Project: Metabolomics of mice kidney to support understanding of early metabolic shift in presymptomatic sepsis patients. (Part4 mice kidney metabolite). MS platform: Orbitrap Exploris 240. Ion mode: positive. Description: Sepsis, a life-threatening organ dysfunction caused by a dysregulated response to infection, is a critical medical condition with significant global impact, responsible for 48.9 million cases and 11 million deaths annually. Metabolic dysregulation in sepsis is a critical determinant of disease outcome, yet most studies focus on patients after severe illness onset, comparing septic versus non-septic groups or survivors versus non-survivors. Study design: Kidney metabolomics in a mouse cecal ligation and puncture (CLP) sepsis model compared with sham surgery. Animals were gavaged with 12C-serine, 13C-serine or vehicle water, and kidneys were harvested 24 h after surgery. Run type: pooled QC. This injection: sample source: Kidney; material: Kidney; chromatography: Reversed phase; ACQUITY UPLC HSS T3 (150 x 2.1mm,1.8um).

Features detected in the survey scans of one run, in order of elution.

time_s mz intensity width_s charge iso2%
383 522.291 1.3e6 3 3 -
383 507.267 1.1e6 3 2 -
383 483.293 1.1e6 3 - -
383 654.786 9.4e5 3 1 -
383 287.137 9.1e5 3 - -
383 404.193 9.1e5 3 - -
383 261.127 7.7e5 3 - -
383 373.245 7.2e5 3 - -
383 855.418 6.8e5 3 - -
383 657.430 6.8e5 3 - -
383 855.219 6.3e5 3 - -
383 319.140 6.0e5 3 - -
383 424.231 5.7e5 3 - -
383 346.180 5.6e5 3 - -
383 855.018 5.3e5 3 - -
383 424.482 5.2e5 3 - -
383 617.137 4.9e5 3 2 -
383 447.269 4.6e5 3 - -
383 604.345 4.5e5 2 - -
383 707.894 4.2e5 3 2 -
383 505.276 4.1e5 4 - -
383 855.619 4.1e5 3 - -
383 645.350 4.1e5 6 - -
383 497.235 3.7e5 3 - -
383 536.803 2.8e5 3 - -
383 366.202 1.7e6 3 1 -
383 329.150 1.1e6 3 - -
383 272.186 1.1e6 3 - -
383 476.238 1.1e6 3 - -
383 505.257 9.9e5 2 3 -
383 475.988 9.4e5 3 2 -
383 333.156 9.2e5 3 - -
383 617.388 9.0e5 3 - -
383 393.746 8.4e5 3 2 -
383 628.691 6.9e5 2 - -
383 950.970 5.5e5 2 2 -
383 388.185 4.6e5 4 - -
383 253.164 4.5e5 3 - -
383 387.224 4.3e5 3 - -
383 416.213 3.9e5 3 1 -
383 482.740 3.7e5 3 - -
383 659.387 3.4e5 3 - -
383 629.025 2.9e5 3 - -
383 375.224 2.5e5 5 - -
384 379.222 1.4e6 3 - -
384 576.827 1.1e6 3 2 -
384 610.636 1.1e6 3 3 -
384 332.218 1.0e6 3 - -
384 354.200 7.6e5 3 - -
384 295.129 6.1e5 3 - -
384 384.887 5.9e5 3 3 -
384 486.780 5.2e5 3 - -
384 532.778 5.2e5 3 - -
384 318.203 4.3e5 3 - -
384 421.281 3.3e5 5 - -
384 609.374 2.7e5 3 - -
384 484.722 2.7e5 3 - -
384 561.769 2.7e5 3 - -
384 476.742 2.5e5 3 - -
385 276.134 1.5e6 3 - -
385 629.818 8.7e5 3 2 -
385 621.289 8.1e5 3 - -
385 720.889 6.1e5 3 2 -
385 620.644 6.0e5 4 2 -
385 627.319 5.9e5 2 3 -
385 163.075 4.6e5 3 - -
385 675.026 4.3e5 3 3 -
385 720.638 4.2e5 2 2 -
385 712.374 3.1e5 3 - -
385 594.319 2.7e5 4 - -
385 567.818 2.4e5 3 - -
385 579.293 1.4e6 3 2 -
385 306.145 1.2e6 3 - -
385 485.810 8.1e5 3 - -
385 620.892 7.9e5 3 - -
385 490.287 6.9e5 3 - -
385 512.945 4.3e5 3 3 -
385 497.739 3.5e5 5 - -
385 336.192 2.8e5 4 - -
385 591.337 2.7e5 5 - -
386 402.234 1.3e6 3 - -
386 410.258 8.1e5 3 - -
386 464.287 7.0e5 3 - -
386 736.076 6.3e5 3 3 -
386 520.254 5.5e5 3 - -
386 686.977 5.1e5 3 - -
386 407.229 4.8e5 3 - -
386 436.260 4.3e5 3 - -
386 545.291 4.0e5 5 - -
386 584.346 3.6e5 3 - -
386 552.308 3.1e5 3 - -
386 559.649 3.0e5 3 - -
386 430.209 2.5e5 3 - -
386 691.861 2.3e5 3 - -
387 504.260 1.8e6 5 2 -
387 780.947 1.7e6 3 2 -
387 324.189 1.6e6 5 1 -
387 474.329 1.4e6 3 - -
387 105.033 1.3e6 3 - -
387 638.987 1.2e6 3 3 -
